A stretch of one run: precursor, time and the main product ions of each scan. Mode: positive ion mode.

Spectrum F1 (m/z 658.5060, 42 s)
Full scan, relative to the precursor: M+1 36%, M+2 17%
89.0536=28
133.0877=57
177.1048=43
221.1372=14
309.1981=14
353.2223=14
371.2253=14
399.2568=14
459.2715=100
641.4832=14
641.5152=14
658.4966=71

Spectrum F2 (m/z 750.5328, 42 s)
361.2779=100
364.2433=33
364.2621=67
364.2782=33
386.2850=33
387.2661=67
387.2855=100
390.2696=67
390.2834=33
609.4870=33
609.5147=100
609.5494=67
663.4642=33

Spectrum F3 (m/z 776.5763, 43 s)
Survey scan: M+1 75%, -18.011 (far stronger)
385.2611=100
385.2859=100
387.2772=50
392.2709=50
635.5427=50
663.4243=50
756.5357=50

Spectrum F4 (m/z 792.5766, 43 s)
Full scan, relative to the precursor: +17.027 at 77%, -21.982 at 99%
184.0802=100
651.5268=89
651.5519=70
651.5914=14
790.0775=14

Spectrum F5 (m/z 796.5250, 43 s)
134.0768=67
184.0612=33
184.0783=100
302.2986=33
651.5125=33
651.5375=67
663.4388=100
737.4329=67
737.4710=67
737.4977=33
751.5541=33
792.5679=67

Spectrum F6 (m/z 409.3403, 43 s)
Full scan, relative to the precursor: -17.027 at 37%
69.0684=67
81.0671=33
126.0156=33
131.0834=33
145.1002=67
171.1489=33
316.3001=33
339.2675=67
339.2779=67
347.2811=33
356.2710=33
357.2796=100
374.2744=33
374.3206=67
375.3000=67

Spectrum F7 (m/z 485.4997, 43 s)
81.0329=2
85.0626=2
91.0510=8
104.0542=1
105.0686=3
107.0832=1
111.0795=1
133.1038=100
147.0806=3
149.0933=1
153.0954=1
256.2648=5

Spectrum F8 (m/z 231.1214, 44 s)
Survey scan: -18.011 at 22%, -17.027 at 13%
59.0494=33
72.0785=33
81.0658=33
93.0707=33
97.0215=33
97.0340=33
111.0395=33
125.0284=100
131.0544=33
187.0490=33

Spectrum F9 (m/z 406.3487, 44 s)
57.0676=13
62.9985=13
86.0922=13
107.0309=27
133.0860=13
256.2536=13
256.2738=13
290.2487=13
300.2641=13
300.2885=40
314.2591=13
314.2740=13
344.3205=40
389.3260=13
406.3466=100

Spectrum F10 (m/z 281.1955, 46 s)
41.0399=67
45.0295=67
55.0528=33
57.0326=33
57.0686=33
59.0473=100
59.0581=33
59.9883=33
69.0696=67
81.0684=100
88.0196=67
89.0549=67
93.0735=67
95.0866=100
103.0718=67
109.0979=67
109.1068=67
134.1044=67

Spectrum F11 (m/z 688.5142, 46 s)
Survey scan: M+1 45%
89.0549=33
133.0763=33
133.0909=67
177.1047=33
177.1197=33
221.1329=33
265.1544=33
311.2647=33
503.2852=67
503.3199=100
547.4599=33
547.4994=33
671.5092=33

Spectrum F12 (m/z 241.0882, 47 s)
45.0323=50
55.0528=50
67.0513=50
69.0276=50
81.0772=50
83.0849=100
89.0641=50
91.0524=50
93.0722=50
95.0455=50
95.0825=50
111.0854=100
121.0585=50
121.0987=50
133.0974=50
143.0761=50
145.1037=100
152.0679=50

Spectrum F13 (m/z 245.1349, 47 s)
55.0549=50
58.9933=50
67.0502=50
67.0582=50
69.0673=50
72.0845=50
79.0516=50
81.0671=50
83.0836=50
87.0427=50
95.0825=100
97.0603=50
115.0419=50
120.0772=50
130.0574=50
130.0719=50
131.0658=100
245.1320=100

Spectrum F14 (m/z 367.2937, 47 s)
70.0647=12
90.0575=25
91.0551=17
114.0388=21
116.0737=8
143.0694=8
160.0404=79
172.0417=17
176.0721=12
200.0339=12
202.0403=25
203.0863=8
217.0665=100
220.0414=21
234.0613=12
256.0851=8
315.2266=8
335.1031=8

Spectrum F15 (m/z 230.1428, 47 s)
43.0572=100
44.0485=50
55.0507=50
57.0707=100
67.0547=50
69.0648=50
71.0810=50
81.0696=50
93.0639=50
107.0599=100
110.0687=50
131.0576=50
148.0792=50
172.0803=50

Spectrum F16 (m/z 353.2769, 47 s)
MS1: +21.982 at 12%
59.0461=33
67.0478=33
69.0648=33
81.0670=33
83.0848=67
85.0989=33
95.0852=100
107.0817=33
116.0523=33
121.0986=33
126.0881=33
131.0866=100
271.0721=67
271.0883=67
273.0933=100
273.2280=67
301.2144=100
319.2182=67

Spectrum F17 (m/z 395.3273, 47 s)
133.1021=50
377.3553=50
378.2484=50
378.2648=100

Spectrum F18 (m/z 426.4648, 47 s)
60.0807=50
85.0250=100
133.0892=50
354.3266=50

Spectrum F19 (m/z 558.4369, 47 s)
133.0811=17
256.2670=52
558.4396=100

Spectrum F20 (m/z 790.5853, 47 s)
133.0859=45
177.1064=30
184.0724=95
185.0689=15
221.1369=15
265.1610=15
327.2012=15
441.2823=15
573.3584=15
591.3544=60
591.3851=30
649.4938=74
649.5261=100
731.4872=15
747.5214=15
773.5547=15
788.1068=15

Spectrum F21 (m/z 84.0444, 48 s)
56.0498=100

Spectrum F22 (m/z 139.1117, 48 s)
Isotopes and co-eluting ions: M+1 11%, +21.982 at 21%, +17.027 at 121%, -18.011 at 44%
41.0408=100
42.0352=50
43.0148=100
55.0549=50
56.0488=50
66.0345=50
69.0322=100
79.0191=100
83.0464=50
93.0463=50
94.0671=50
105.0657=50
109.0699=50
139.1118=50

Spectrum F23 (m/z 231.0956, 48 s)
43.0166=50
67.0466=50
69.0438=50
72.0773=50
80.0480=50
81.0683=50
97.0312=50
109.0714=50
125.0331=100
146.0479=50
149.0692=100
149.0795=50
153.0675=100
189.0743=50

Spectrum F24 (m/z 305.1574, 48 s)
56.0498=100
58.0730=100
287.2971=100

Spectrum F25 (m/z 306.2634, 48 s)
70.0611=20
132.1021=40
146.1141=20
200.1947=20
244.2239=100

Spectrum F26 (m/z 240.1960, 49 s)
45.0304=100
46.0641=67
55.0517=33
59.0515=100
69.0695=33
83.0835=33
89.0535=33
90.0615=33
91.0523=33
95.0797=33
109.0964=33
117.0506=67

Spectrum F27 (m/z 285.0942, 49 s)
45.0342=100
71.0845=100
84.0766=50
85.0989=50
89.0574=50
90.0588=50
107.0483=50
107.0876=50
109.0934=50
121.1079=50
123.1172=50
150.0470=50
186.1008=50
234.0976=50
242.0810=50
267.0751=50

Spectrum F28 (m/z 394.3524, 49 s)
89.0614=30
177.1027=15
294.1978=15
376.2397=15
377.2488=100
377.2761=45

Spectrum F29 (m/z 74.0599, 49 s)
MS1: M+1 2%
41.0246=33
42.0343=67
42.0434=33
46.0660=100
56.0477=67
57.0304=33
58.0259=33
59.0386=67
74.0568=67

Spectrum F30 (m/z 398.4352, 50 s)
89.0561=13
230.2457=6
336.3206=6
388.4197=6
398.4397=100

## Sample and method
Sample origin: Homo sapiens
Mass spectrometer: ABI Sciex 6600 TripleTOF
Material: Cultured cells
Strain: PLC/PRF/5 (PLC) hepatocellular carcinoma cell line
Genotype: circLARP2 knockout
Sample: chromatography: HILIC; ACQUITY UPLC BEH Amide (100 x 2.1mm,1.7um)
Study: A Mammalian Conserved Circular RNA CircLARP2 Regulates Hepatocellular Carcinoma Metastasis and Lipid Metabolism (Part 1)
